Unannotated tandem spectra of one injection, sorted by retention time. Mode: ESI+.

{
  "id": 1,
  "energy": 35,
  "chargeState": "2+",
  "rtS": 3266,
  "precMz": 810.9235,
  "peak_list": [[626.299, 40], [666.115, 181], [679.834, 422], [680.443, 381], [722.359, 117], [723.101, 197], [728.076, 95], [736.332, 999], [737.030, 731], [787.829, 179], [788.572, 137], [793.149, 78], [794.027, 69], [801.748, 42], [994.416, 93], [1065.585, 117], [1066.469, 65], [1164.477, 245], [1165.578, 135], [1166.643, 38], [1221.468, 119], [1222.562, 70]]
}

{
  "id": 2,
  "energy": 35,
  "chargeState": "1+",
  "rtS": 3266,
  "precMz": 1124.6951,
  "peak_list": [[864.557, 20], [995.632, 68], [1038.574, 34], [1066.533, 999], [1067.660, 25], [1096.445, 45], [1106.533, 264]]
}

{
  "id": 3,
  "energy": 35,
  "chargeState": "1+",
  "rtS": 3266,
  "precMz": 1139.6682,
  "peak_list": [[1010.577, 32], [1053.508, 35], [1081.543, 999], [1082.607, 33], [1111.620, 28], [1121.615, 400]]
}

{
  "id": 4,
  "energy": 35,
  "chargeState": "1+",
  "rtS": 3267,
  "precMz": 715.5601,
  "peak_list": [[317.309, 32], [453.393, 28], [500.273, 28], [514.423, 23], [533.558, 22], [534.429, 84], [535.369, 134], [544.366, 22], [551.443, 37], [574.348, 834], [576.249, 23], [611.094, 31], [617.401, 43], [619.357, 26], [645.395, 31], [658.632, 45], [669.320, 52], [671.396, 41], [696.599, 57], [697.382, 999], [698.279, 43], [706.369, 37]]
}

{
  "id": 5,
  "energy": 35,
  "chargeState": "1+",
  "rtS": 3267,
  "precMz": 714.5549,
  "peak_list": [[434.299, 22], [504.073, 21], [516.402, 33], [534.272, 214], [548.768, 75], [573.518, 521], [655.815, 35], [657.323, 21], [696.431, 999], [698.578, 34]]
}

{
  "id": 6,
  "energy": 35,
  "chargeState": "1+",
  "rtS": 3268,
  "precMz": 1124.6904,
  "peak_list": [[994.567, 24], [995.584, 75], [1038.668, 38], [1065.633, 289], [1066.609, 999], [1067.641, 27], [1096.628, 45], [1105.801, 73], [1106.650, 234]]
}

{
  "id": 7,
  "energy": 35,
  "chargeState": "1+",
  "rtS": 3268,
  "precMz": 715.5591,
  "peak_list": [[317.094, 29], [335.221, 20], [335.984, 23], [394.369, 39], [403.300, 23], [476.402, 36], [487.146, 59], [517.749, 23], [534.328, 25], [535.374, 286], [544.547, 32], [550.963, 23], [551.909, 37], [553.216, 25], [573.740, 88], [574.543, 560], [617.508, 80], [696.194, 92], [697.314, 999]]
}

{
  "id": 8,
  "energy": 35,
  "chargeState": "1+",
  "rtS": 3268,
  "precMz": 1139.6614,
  "peak_list": [[1010.482, 38], [1053.631, 27], [1081.498, 999], [1082.658, 33], [1111.694, 26], [1121.568, 411]]
}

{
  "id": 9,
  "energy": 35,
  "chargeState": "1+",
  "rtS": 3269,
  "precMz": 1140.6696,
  "peak_list": [[1010.546, 34], [1011.536, 36], [1054.629, 26], [1081.613, 561], [1082.623, 999], [1112.610, 33], [1121.638, 221], [1122.574, 412]]
}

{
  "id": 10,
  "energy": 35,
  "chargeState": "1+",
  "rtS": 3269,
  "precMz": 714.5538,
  "peak_list": [[377.708, 24], [406.903, 22], [504.419, 61], [516.719, 37], [534.346, 279], [549.328, 117], [552.161, 31], [573.462, 611], [577.981, 29], [643.410, 25], [686.456, 26], [696.334, 999]]
}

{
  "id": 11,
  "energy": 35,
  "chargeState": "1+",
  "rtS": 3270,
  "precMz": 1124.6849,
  "peak_list": [[994.713, 24], [995.592, 73], [1038.641, 40], [1065.830, 285], [1066.628, 999], [1067.674, 29], [1096.656, 45], [1105.826, 45], [1106.612, 257]]
}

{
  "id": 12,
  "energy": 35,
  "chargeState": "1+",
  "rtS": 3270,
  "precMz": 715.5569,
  "peak_list": [[345.368, 27], [390.275, 50], [394.276, 27], [405.113, 69], [488.430, 21], [524.351, 52], [531.359, 21], [534.465, 124], [535.460, 169], [539.104, 21], [541.184, 24], [549.883, 63], [552.898, 63], [574.438, 571], [623.583, 75], [628.640, 49], [634.241, 26], [655.542, 23], [696.200, 126], [697.403, 999]]
}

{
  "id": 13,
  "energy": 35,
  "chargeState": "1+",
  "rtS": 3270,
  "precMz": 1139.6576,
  "peak_list": [[1010.509, 45], [1053.491, 32], [1081.558, 999], [1082.564, 36], [1111.684, 26], [1121.598, 379]]
}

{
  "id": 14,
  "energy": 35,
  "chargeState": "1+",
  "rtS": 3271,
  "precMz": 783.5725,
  "peak_list": [[331.946, 31], [429.439, 44], [499.604, 64], [502.509, 201], [503.467, 38], [520.379, 70], [553.579, 102], [554.443, 73], [559.071, 110], [571.046, 40], [577.526, 79], [593.654, 40], [599.859, 41], [615.623, 25], [640.405, 36], [679.108, 29], [699.375, 52], [714.586, 39], [733.393, 42], [737.371, 999], [759.472, 27], [763.528, 128]]
}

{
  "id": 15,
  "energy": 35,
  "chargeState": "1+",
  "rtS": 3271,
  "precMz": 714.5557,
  "peak_list": [[516.515, 30], [534.319, 216], [551.964, 35], [573.362, 435], [696.340, 999]]
}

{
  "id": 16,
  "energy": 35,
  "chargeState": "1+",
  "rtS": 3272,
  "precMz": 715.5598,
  "peak_list": [[394.084, 52], [494.421, 62], [503.327, 22], [517.372, 24], [534.129, 104], [535.353, 385], [551.365, 31], [553.576, 70], [567.634, 21], [573.744, 187], [574.494, 624], [609.715, 20], [635.583, 29], [655.248, 29], [669.153, 46], [681.543, 26], [684.736, 61], [696.526, 299], [697.369, 999], [698.540, 81]]
}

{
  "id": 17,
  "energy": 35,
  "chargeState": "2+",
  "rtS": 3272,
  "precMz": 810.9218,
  "peak_list": [[308.216, 26], [456.249, 27], [666.115, 152], [680.083, 513], [680.958, 44], [722.461, 122], [723.286, 26], [727.880, 86], [736.513, 999], [737.387, 85], [788.087, 215], [792.738, 25], [793.578, 83], [801.720, 31], [994.454, 46], [1065.383, 79], [1066.474, 32], [1164.488, 194], [1165.527, 92], [1166.611, 26], [1221.489, 69], [1222.532, 32]]
}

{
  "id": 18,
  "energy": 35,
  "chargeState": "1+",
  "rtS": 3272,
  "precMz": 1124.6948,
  "peak_list": [[864.499, 22], [994.589, 43], [995.549, 79], [1038.587, 39], [1065.638, 431], [1066.613, 999], [1067.581, 42], [1096.538, 36], [1105.733, 112], [1106.624, 221]]
}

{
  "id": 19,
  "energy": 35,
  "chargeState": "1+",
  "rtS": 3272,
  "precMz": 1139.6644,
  "peak_list": [[1010.485, 34], [1053.513, 25], [1081.490, 999], [1082.644, 35], [1111.583, 29], [1121.588, 385]]
}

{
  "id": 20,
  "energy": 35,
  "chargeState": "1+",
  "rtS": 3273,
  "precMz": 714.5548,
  "peak_list": [[516.295, 27], [534.547, 259], [552.137, 52], [573.456, 346], [696.390, 999]]
}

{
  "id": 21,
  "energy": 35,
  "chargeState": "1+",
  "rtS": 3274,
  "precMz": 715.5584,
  "peak_list": [[334.950, 26], [336.179, 27], [459.047, 30], [461.364, 32], [534.660, 220], [535.384, 254], [553.387, 156], [573.435, 99], [574.412, 404], [575.078, 29], [577.791, 22], [579.013, 38], [653.470, 32], [680.069, 22], [683.388, 26], [691.849, 37], [696.492, 162], [697.354, 999], [699.008, 24]]
}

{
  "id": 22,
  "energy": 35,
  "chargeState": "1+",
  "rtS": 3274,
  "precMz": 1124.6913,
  "peak_list": [[994.627, 37], [995.626, 62], [1038.658, 37], [1065.610, 443], [1066.600, 999], [1067.611, 29], [1095.704, 24], [1096.647, 36], [1105.747, 123], [1106.630, 219]]
}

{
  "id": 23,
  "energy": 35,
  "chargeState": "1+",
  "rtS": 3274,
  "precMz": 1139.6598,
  "peak_list": [[1010.533, 48], [1053.551, 23], [1081.546, 999], [1082.560, 34], [1111.542, 28], [1121.613, 384]]
}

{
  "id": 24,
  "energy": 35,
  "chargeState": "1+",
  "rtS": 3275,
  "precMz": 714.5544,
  "peak_list": [[534.381, 258], [551.700, 27], [573.358, 399], [623.571, 24], [642.760, 22], [671.657, 24], [695.782, 84], [696.433, 999]]
}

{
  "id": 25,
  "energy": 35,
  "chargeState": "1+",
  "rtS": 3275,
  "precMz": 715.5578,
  "peak_list": [[243.763, 22], [487.887, 24], [535.014, 265], [535.634, 154], [552.893, 56], [573.261, 79], [574.474, 505], [596.461, 20], [617.600, 30], [640.601, 46], [649.268, 22], [693.633, 32], [696.768, 372], [697.414, 999]]
}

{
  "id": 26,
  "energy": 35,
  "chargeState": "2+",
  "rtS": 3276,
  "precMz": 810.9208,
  "peak_list": [[666.026, 140], [667.019, 33], [671.119, 26], [680.038, 525], [680.957, 69], [722.595, 133], [727.413, 24], [728.075, 42], [736.514, 999], [737.403, 87], [788.081, 173], [789.008, 23], [793.165, 58], [793.919, 25], [994.338, 39], [1065.418, 71], [1066.370, 41], [1164.477, 184], [1165.510, 106], [1166.534, 26], [1221.525, 79], [1222.523, 34]]
}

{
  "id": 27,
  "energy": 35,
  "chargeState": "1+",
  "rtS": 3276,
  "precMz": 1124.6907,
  "peak_list": [[994.676, 33], [995.593, 77], [1038.570, 33], [1065.794, 405], [1066.618, 999], [1067.618, 52], [1096.641, 35], [1105.621, 50], [1106.655, 277]]
}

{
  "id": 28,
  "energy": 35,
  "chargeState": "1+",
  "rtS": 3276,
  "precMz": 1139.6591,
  "peak_list": [[1010.511, 42], [1053.429, 28], [1081.568, 999], [1082.518, 26], [1111.505, 26], [1121.557, 410]]
}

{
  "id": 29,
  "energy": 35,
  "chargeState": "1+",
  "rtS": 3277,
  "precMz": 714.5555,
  "peak_list": [[534.368, 222], [552.017, 43], [573.522, 304], [696.346, 999]]
}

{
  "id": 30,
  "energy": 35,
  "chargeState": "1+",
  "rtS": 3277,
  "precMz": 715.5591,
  "peak_list": [[239.156, 75], [335.403, 25], [394.659, 80], [442.272, 29], [482.456, 82], [502.600, 65], [504.320, 32], [517.668, 72], [535.320, 414], [552.893, 64], [553.814, 110], [573.759, 196], [574.529, 569], [577.522, 25], [581.145, 36], [602.547, 31], [671.069, 39], [693.278, 31], [697.468, 999], [699.632, 31], [701.315, 40], [706.015, 29]]
}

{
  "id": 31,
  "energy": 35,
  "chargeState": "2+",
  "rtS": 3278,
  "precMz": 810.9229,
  "peak_list": [[308.296, 26], [665.980, 144], [680.039, 497], [680.902, 72], [722.568, 119], [727.597, 51], [728.468, 21], [736.547, 999], [737.386, 113], [788.113, 150], [788.964, 49], [793.443, 82], [994.396, 24], [1065.431, 73], [1066.480, 23], [1164.485, 164], [1165.503, 112], [1166.610, 22], [1221.511, 69], [1222.639, 48]]
}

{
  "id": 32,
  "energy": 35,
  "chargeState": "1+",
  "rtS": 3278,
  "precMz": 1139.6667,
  "peak_list": [[1010.502, 41], [1053.655, 23], [1081.589, 999], [1082.562, 38], [1111.575, 33], [1121.595, 413]]
}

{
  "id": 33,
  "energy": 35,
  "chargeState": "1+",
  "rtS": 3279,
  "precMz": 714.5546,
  "peak_list": [[516.498, 20], [534.413, 281], [552.115, 46], [573.451, 287], [696.314, 999]]
}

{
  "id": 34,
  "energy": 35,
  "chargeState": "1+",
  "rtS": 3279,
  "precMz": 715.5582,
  "peak_list": [[255.257, 30], [337.878, 22], [363.277, 36], [443.329, 36], [505.140, 84], [534.434, 99], [535.497, 280], [546.332, 72], [553.176, 361], [553.831, 67], [559.502, 24], [574.513, 530], [583.551, 33], [595.162, 22], [687.461, 35], [696.870, 370], [697.481, 999]]
}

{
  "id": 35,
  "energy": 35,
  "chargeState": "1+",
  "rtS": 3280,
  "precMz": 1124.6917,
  "peak_list": [[864.475, 23], [994.590, 24], [995.584, 69], [1038.589, 36], [1065.590, 289], [1066.599, 999], [1067.638, 28], [1096.624, 34], [1105.689, 70], [1106.600, 220]]
}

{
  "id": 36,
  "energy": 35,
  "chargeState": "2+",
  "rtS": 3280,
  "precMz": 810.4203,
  "peak_list": [[308.190, 38], [666.065, 185], [666.933, 79], [679.825, 556], [680.445, 425], [722.611, 221], [723.390, 41], [728.077, 86], [736.297, 999], [736.955, 914], [780.153, 40], [788.061, 301], [793.085, 104], [801.637, 48], [994.422, 73], [1065.413, 94], [1066.711, 44], [1164.470, 270], [1165.502, 174], [1166.512, 37], [1221.473, 126], [1222.511, 67]]
}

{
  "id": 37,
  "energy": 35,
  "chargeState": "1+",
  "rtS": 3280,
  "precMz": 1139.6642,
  "peak_list": [[1010.486, 41], [1053.538, 28], [1081.534, 999], [1082.451, 36], [1111.563, 30], [1121.569, 375]]
}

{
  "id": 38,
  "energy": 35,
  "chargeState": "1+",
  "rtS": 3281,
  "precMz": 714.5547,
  "peak_list": [[511.795, 21], [516.449, 53], [533.706, 45], [534.383, 201], [549.291, 56], [573.402, 258], [696.324, 999], [698.549, 31]]
}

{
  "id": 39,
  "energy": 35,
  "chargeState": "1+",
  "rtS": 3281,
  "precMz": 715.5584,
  "peak_list": [[234.254, 72], [399.475, 20], [535.350, 255], [553.154, 76], [554.991, 60], [574.383, 450], [612.557, 58], [631.954, 27], [682.974, 20], [684.434, 23], [696.055, 72], [697.471, 999]]
}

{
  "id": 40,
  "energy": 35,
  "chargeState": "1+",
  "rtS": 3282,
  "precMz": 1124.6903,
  "peak_list": [[863.689, 21], [994.556, 39], [995.582, 73], [1038.593, 43], [1065.722, 508], [1066.637, 999], [1067.568, 31], [1096.676, 40], [1105.778, 112], [1106.626, 255]]
}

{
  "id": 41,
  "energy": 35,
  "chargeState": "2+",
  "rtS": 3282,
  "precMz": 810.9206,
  "peak_list": [[308.288, 25], [456.199, 27], [666.066, 117], [679.828, 273], [680.463, 259], [722.559, 110], [723.404, 30], [727.753, 46], [736.550, 999], [737.381, 126], [788.026, 149], [788.933, 52], [793.185, 62], [793.954, 40], [801.543, 31], [994.466, 39], [1065.473, 68], [1066.452, 35], [1164.505, 156], [1165.503, 88], [1221.520, 62], [1222.481, 40]]
}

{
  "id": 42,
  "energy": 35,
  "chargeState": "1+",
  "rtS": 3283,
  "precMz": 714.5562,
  "peak_list": [[534.379, 261], [551.720, 29], [573.440, 238], [696.430, 999]]
}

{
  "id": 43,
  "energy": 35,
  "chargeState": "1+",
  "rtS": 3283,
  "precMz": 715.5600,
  "peak_list": [[239.265, 30], [295.151, 24], [393.416, 47], [415.273, 65], [519.724, 30], [533.545, 43], [535.256, 182], [552.195, 24], [574.270, 591], [600.594, 24], [670.004, 52], [683.079, 36], [696.914, 142], [697.516, 999], [699.410, 45]]
}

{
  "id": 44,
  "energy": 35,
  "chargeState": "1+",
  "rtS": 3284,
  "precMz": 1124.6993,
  "peak_list": [[864.531, 23], [994.460, 29], [995.604, 77], [1038.679, 38], [1062.629, 21], [1065.682, 328], [1066.594, 999], [1067.575, 40], [1096.615, 44], [1105.842, 74], [1106.645, 257]]
}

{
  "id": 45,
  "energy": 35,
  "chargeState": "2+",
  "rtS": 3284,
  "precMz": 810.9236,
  "peak_list": [[308.099, 27], [666.127, 154], [679.806, 311], [680.480, 286], [722.650, 130], [727.563, 68], [736.517, 999], [737.407, 110], [788.013, 208], [788.927, 47], [793.022, 89], [793.802, 45], [801.593, 25], [994.313, 43], [995.350, 23], [1065.411, 75], [1066.380, 66], [1164.545, 170], [1165.551, 105], [1166.546, 30], [1221.528, 107], [1222.597, 67]]
}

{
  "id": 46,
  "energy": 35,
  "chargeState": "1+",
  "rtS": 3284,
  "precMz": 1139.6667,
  "peak_list": [[1010.516, 38], [1053.559, 34], [1081.569, 999], [1082.688, 36], [1111.568, 28], [1121.591, 370]]
}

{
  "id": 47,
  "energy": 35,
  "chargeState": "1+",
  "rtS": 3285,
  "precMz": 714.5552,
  "peak_list": [[516.653, 43], [534.252, 303], [551.788, 32], [573.419, 219], [696.319, 999]]
}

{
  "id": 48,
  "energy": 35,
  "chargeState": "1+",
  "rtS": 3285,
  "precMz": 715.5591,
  "peak_list": [[435.303, 48], [517.545, 40], [534.310, 83], [535.406, 176], [573.307, 31], [574.384, 261], [617.398, 29], [628.292, 53], [697.205, 999], [699.398, 31]]
}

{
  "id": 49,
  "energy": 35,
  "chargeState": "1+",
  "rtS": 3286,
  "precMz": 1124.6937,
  "peak_list": [[864.496, 25], [994.692, 31], [995.630, 54], [1038.709, 36], [1065.568, 269], [1066.586, 999], [1067.583, 38], [1096.663, 36], [1105.804, 69], [1106.662, 243]]
}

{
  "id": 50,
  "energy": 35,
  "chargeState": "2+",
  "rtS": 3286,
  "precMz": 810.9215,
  "peak_list": [[308.215, 40], [666.064, 280], [666.995, 37], [680.050, 759], [680.895, 94], [722.564, 149], [728.191, 61], [736.359, 999], [737.028, 725], [787.989, 280], [789.009, 37], [792.723, 34], [793.585, 94], [801.707, 50], [994.448, 59], [1065.404, 110], [1066.472, 56], [1164.524, 286], [1165.555, 192], [1166.603, 44], [1221.383, 81], [1222.464, 93]]
}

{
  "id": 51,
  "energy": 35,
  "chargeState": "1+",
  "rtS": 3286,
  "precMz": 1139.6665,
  "peak_list": [[1010.669, 39], [1053.556, 28], [1081.514, 999], [1082.566, 38], [1111.711, 26], [1121.616, 366]]
}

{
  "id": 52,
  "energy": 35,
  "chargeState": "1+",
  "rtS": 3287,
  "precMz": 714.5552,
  "peak_list": [[376.316, 27], [534.319, 276], [552.149, 22], [573.329, 175], [696.299, 999], [697.251, 21]]
}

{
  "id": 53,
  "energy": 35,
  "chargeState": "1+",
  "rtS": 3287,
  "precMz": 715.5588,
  "peak_list": [[262.072, 32], [275.041, 46], [356.954, 41], [478.139, 134], [505.229, 33], [514.463, 50], [533.722, 39], [534.660, 190], [535.413, 88], [545.426, 48], [546.670, 83], [548.434, 71], [550.516, 183], [552.227, 79], [552.966, 137], [573.380, 129], [574.538, 526], [634.393, 164], [663.006, 57], [671.375, 45], [685.852, 43], [697.340, 999]]
}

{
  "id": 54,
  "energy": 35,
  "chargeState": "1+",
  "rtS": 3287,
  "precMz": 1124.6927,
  "peak_list": [[995.629, 57], [1038.551, 30], [1066.532, 999], [1067.537, 43], [1096.619, 29], [1106.550, 250]]
}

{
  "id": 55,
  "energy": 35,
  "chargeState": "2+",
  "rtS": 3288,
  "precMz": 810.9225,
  "peak_list": [[308.188, 27], [665.989, 107], [680.042, 475], [680.866, 61], [722.617, 108], [727.713, 28], [736.553, 999], [737.470, 63], [788.117, 159], [792.764, 22], [793.435, 55], [794.164, 27], [801.555, 21], [994.354, 39], [1065.480, 64], [1066.515, 42], [1164.495, 139], [1165.526, 89], [1221.528, 54], [1222.495, 45]]
}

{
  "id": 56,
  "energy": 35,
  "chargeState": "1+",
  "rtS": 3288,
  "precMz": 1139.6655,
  "peak_list": [[1010.498, 46], [1053.591, 28], [1081.563, 999], [1082.676, 25], [1111.572, 31], [1121.568, 406]]
}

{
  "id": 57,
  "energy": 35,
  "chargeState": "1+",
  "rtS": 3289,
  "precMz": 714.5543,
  "peak_list": [[534.274, 223], [573.412, 253], [696.414, 999]]
}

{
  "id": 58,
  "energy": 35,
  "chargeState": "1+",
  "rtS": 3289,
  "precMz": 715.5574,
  "peak_list": [[319.195, 27], [394.907, 40], [429.968, 52], [459.151, 40], [508.035, 55], [517.700, 34], [534.253, 49], [535.197, 53], [553.104, 21], [574.435, 445], [583.536, 28], [609.872, 29], [617.432, 46], [679.058, 27], [697.306, 999], [698.277, 38], [699.730, 57]]
}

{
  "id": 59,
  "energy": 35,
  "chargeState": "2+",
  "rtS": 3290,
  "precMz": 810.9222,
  "peak_list": [[308.203, 35], [666.062, 181], [671.223, 29], [680.020, 722], [680.958, 62], [722.383, 109], [723.028, 103], [727.600, 73], [736.385, 999], [736.990, 585], [787.845, 162], [788.549, 137], [793.157, 115], [793.966, 54], [801.650, 32], [994.448, 66], [1065.474, 122], [1066.503, 46], [1164.495, 259], [1165.490, 140], [1221.490, 109], [1222.497, 60]]
}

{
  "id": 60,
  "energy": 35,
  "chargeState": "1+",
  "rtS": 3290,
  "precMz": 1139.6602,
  "peak_list": [[1010.492, 45], [1053.542, 33], [1081.529, 999], [1082.606, 34], [1111.620, 32], [1121.568, 373]]
}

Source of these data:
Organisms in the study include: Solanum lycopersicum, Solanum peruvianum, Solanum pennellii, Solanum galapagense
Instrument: LTQ-FT (Thermo Fisher Scientific)
Sample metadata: tissue: fruit; organism: Solanum galapagense; cultivar: LA1408
Dataset: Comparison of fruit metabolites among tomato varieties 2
